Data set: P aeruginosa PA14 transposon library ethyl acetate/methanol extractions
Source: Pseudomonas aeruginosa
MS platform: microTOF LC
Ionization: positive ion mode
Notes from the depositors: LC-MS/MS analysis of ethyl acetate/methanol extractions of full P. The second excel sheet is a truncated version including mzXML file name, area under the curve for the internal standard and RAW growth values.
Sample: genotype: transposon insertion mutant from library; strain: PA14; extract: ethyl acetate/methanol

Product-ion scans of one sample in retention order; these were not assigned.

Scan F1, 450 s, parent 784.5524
105.0309 4
122.0989 100
123.0953 22
124.0892 12
127.0744 3
439.1858 8
495.2608 5
496.2631 4
551.3283 7
552.3573 4
607.3835 8
609.4747 3
609.7107 5
663.4614 3

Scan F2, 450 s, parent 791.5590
124.0938 13
129.1031 100
130.1613 77
131.1681 6
213.1209 7
221.1322 6
307.1029 9
309.1168 6
315.1528 7
496.2588 6
552.3273 5
553.3165 5
609.3871 6
664.4734 6

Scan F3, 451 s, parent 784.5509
122.0992 100
123.0978 33
124.0932 10
125.0993 8
439.1789 4
495.2618 8
551.3423 8
552.3406 4
607.3849 14
608.4009 4
663.4628 5
664.4647 5
781.5406 4

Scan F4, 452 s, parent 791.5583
73.0443 6
122.1002 6
129.1030 100
130.1031 6
130.1608 81
131.1646 7
388.4356 14
485.3303 6
496.2772 3
551.3463 3
553.3326 6
608.3898 4

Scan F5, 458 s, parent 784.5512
122.0991 100
123.0995 15
190.0456 5
260.1590 5
315.1098 5
321.2951 4
338.0638 5
351.2576 5
439.1999 7
452.3111 5
495.2659 11
496.2623 8
607.3967 14
663.4721 8

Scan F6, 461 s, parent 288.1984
146.0617 8
158.0655 8
159.0737 10
160.0713 7
172.0758 10
174.0615 7
175.0663 26
186.0543 29
187.0566 8
188.0773 15
189.0802 8
258.1477 6
286.1773 40
288.2000 100

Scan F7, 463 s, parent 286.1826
143.0843 11
146.0578 13
147.0644 18
158.0574 16
174.0530 17
175.0698 35
185.0715 18
186.0635 50
188.0731 56
200.0684 19
202.0931 18
213.1129 13
227.1357 11
286.1857 100

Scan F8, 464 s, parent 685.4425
210.1178 4
219.2323 4
295.1483 5
311.2852 6
313.1774 7
463.3713 4
547.4875 4
553.4063 5
665.4861 5
675.7863 4
682.5859 4
683.4473 5
685.4464 100

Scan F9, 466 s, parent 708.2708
299.0229 7
317.0405 11
335.0609 7
383.0901 8
385.0842 8
399.0851 8
433.1237 10
651.2054 14
653.2145 6
667.2424 100
668.2426 47
669.2449 47
670.2379 11
685.2494 7

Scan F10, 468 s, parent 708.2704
279.1219 8
299.0254 8
317.0523 10
333.0485 13
383.0861 10
385.0691 8
399.0921 7
433.1214 12
651.2021 13
652.2101 11
667.2391 100
668.2452 51
669.2410 48
670.2499 10

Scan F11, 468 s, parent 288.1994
146.0576 7
147.0762 5
159.0723 8
162.0627 4
172.1120 7
175.0678 17
186.0569 41
187.0635 9
188.0763 5
201.0736 12
219.1887 4
221.0953 4
286.1826 71
288.2019 100

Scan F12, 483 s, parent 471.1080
116.0543 10
124.1316 12
172.1153 100
173.1161 21
174.1278 9
197.9723 11
239.1829 10
268.0297 16
285.0293 10
287.1682 19
288.0288 10
288.1803 13
389.3780 12
469.4044 15

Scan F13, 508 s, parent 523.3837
219.1743 12
299.3553 7
375.2817 9
394.1841 11
449.3976 11
481.3490 14
483.3554 9
521.3815 5
523.3793 100
